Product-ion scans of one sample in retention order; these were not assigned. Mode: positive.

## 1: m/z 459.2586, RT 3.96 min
mz_array = [459.256, 133.084, 213.113, 89.058, 179.100, 109.064, 136.923, 111.074, 189.040, 155.094, 177.020, 410.018, 133.985, 147.097, 168.947, 178.060, 150.060, 275.102];
intensity_array = [100, 9, 7, 6, 6, 5, 5, 5, 5, 4, 4, 4, 4, 4, 4, 4, 4, 4];

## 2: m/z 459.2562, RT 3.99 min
mz_array = [459.252, 414.283, 137.040, 173.114, 133.087, 290.297, 393.316, 288.149, 345.144, 299.134, 157.121, 125.092, 183.101, 205.103, 228.899, 290.878, 151.084, 206.105];
intensity_array = [100, 14, 13, 13, 11, 11, 11, 11, 11, 10, 10, 9, 9, 9, 9, 8, 8, 8];

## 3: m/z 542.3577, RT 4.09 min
mz_array = [199.133, 133.086, 507.317, 200.141, 102.067, 89.061, 162.089, 309.173, 365.172, 500.902, 199.012, 532.812, 144.076, 146.096, 288.189, 133.063, 329.045, 522.133];
intensity_array = [100, 34, 24, 14, 9, 8, 8, 7, 6, 5, 5, 5, 5, 5, 5, 5, 5, 5];

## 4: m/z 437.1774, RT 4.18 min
mz_array = [437.182, 299.149, 365.210, 86.098, 97.031, 155.111, 431.198, 297.101, 377.151, 378.164, 387.011, 393.255, 227.204, 393.102, 186.978, 359.168, 157.101, 409.894];
intensity_array = [100, 14, 12, 9, 9, 9, 8, 8, 8, 8, 8, 8, 7, 7, 7, 7, 7, 7];

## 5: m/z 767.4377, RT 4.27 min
mz_array = [767.434, 199.134, 200.144, 354.123, 127.073, 183.115, 580.950, 393.137, 764.436, 138.055, 137.134, 298.168, 310.866, 289.084, 568.240, 764.361, 275.085, 450.269];
intensity_array = [100, 17, 9, 8, 8, 8, 8, 8, 8, 8, 7, 7, 7, 7, 7, 7, 6, 6];

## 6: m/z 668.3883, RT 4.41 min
mz_array = [668.386, 180.133, 527.841, 392.762, 561.667, 295.850, 526.189, 198.066, 144.075, 289.163, 226.050, 287.170, 506.255, 407.189, 285.168, 383.136, 518.165, 267.926];
intensity_array = [100, 19, 16, 15, 13, 13, 12, 12, 11, 11, 11, 11, 11, 11, 10, 10, 10, 10];

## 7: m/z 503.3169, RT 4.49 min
mz_array = [503.316, 485.260, 175.089, 323.155, 501.327, 484.361, 401.118, 146.098, 175.131, 294.140, 183.017, 386.854, 379.192, 383.105, 201.159, 455.194, 500.293, 501.227];
intensity_array = [100, 11, 10, 9, 9, 8, 8, 7, 7, 7, 7, 7, 7, 7, 6, 6, 6, 6];

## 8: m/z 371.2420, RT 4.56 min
mz_array = [371.241, 369.192, 135.110, 147.040, 310.218, 97.062, 255.110, 222.948, 329.159, 351.176, 288.207, 167.143, 191.141, 307.245, 253.082, 203.146, 331.211, 254.933];
intensity_array = [100, 12, 12, 12, 11, 11, 11, 11, 10, 10, 9, 9, 9, 9, 8, 8, 7, 7];

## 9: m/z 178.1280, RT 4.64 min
mz_array = [178.124, 119.049, 149.026, 107.051, 124.007, 131.085, 120.050];
intensity_array = [100, 21, 13, 12, 7, 7, 6];

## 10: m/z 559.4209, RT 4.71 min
mz_array = [175.135, 541.390, 117.090, 542.409, 556.771, 115.079, 543.398, 309.224, 460.087, 89.056, 380.360, 127.106, 395.091, 557.290, 118.094, 176.139, 233.177, 501.131];
intensity_array = [100, 69, 66, 29, 22, 19, 19, 17, 16, 15, 15, 14, 14, 14, 14, 14, 14, 13];

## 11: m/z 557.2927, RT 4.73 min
mz_array = [557.293, 175.129, 117.087, 541.382, 555.247, 178.039, 542.403, 310.117, 551.025, 233.184, 137.133, 217.199, 188.094, 283.032, 302.168, 338.184, 189.110, 398.221];
intensity_array = [100, 13, 9, 8, 8, 7, 6, 6, 6, 6, 5, 5, 5, 5, 5, 5, 5, 5];

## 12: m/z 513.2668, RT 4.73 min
mz_array = [513.264, 461.222, 511.244, 443.209, 462.240, 156.141, 369.155, 175.156, 327.233, 391.205, 106.986, 239.156, 115.075, 205.083, 125.091, 387.138, 416.275, 457.306];
intensity_array = [100, 16, 15, 12, 10, 9, 9, 8, 8, 8, 8, 7, 7, 7, 7, 7, 7, 7];

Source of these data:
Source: Homo sapiens
Instrument: maXis
Study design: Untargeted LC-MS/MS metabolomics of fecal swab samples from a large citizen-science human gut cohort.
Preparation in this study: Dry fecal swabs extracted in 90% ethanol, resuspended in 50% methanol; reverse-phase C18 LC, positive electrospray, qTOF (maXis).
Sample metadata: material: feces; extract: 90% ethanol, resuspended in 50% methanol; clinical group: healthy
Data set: AmericanGut3K dataset
Tags: Fecal
